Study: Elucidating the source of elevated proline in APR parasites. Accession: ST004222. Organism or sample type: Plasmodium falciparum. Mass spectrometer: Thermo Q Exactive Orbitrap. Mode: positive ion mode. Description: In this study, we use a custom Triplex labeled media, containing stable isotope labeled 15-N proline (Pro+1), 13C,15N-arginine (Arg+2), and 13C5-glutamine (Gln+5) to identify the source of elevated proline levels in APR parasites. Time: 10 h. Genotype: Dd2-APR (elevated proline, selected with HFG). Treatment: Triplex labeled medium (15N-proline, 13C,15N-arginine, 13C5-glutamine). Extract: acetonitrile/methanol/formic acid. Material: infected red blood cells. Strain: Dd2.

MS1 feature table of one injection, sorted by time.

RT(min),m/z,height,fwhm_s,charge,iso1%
8.66,247.175,1.3e5,9,-,-
8.67,123.092,4.1e5,5,1,10
8.69,142.948,4.4e5,5,-,-
8.69,164.930,3.8e5,5,-,-
8.69,262.907,1.7e5,4,-,-
8.70,471.796,3.3e5,2,-,-
8.70,121.966,2.8e5,1,-,-
8.70,182.985,2.6e5,1,-,-
8.70,103.956,2.0e5,1,-,-
8.70,141.959,1.6e5,1,-,-
8.70,123.965,1.2e5,1,-,-
8.75,77.038,3.6e5,11,-,-
8.75,230.114,3.3e5,4,-,-
8.76,257.977,1.4e5,5,-,-
8.76,154.942,1.3e5,12,-,-
8.76,147.990,1.1e5,8,-,-
8.77,195.969,4.1e5,18,-,-
8.77,162.008,3.5e5,10,-,-
8.77,111.039,6.0e5,10,-,-
8.77,214.918,5.5e5,8,-,-
8.77,177.958,3.2e5,16,-,-
8.78,90.526,3.5e5,10,-,-
8.78,273.955,6.3e5,8,1,7
8.78,208.040,2.9e5,9,-,-
8.78,282.905,2.9e5,11,-,-
8.78,129.979,2.5e5,11,-,-
8.78,102.970,2.4e5,10,-,-
8.78,171.006,1.8e5,9,-,-
8.78,88.023,1.5e5,3,-,-
8.78,170.958,1.4e5,13,-,-
8.78,79.018,1.2e5,9,-,-
8.78,255.944,6.1e5,7,1,7
8.78,232.928,6.0e5,8,1,5
8.78,250.939,2.7e5,8,-,-
8.78,152.947,2.6e5,17,-,-
8.78,323.932,1.5e5,10,-,-
8.79,99.531,7.8e5,9,-,-
8.79,296.971,2.1e5,6,-,-
8.79,122.547,1.6e5,10,-,-
8.79,102.034,3.2e5,10,-,-
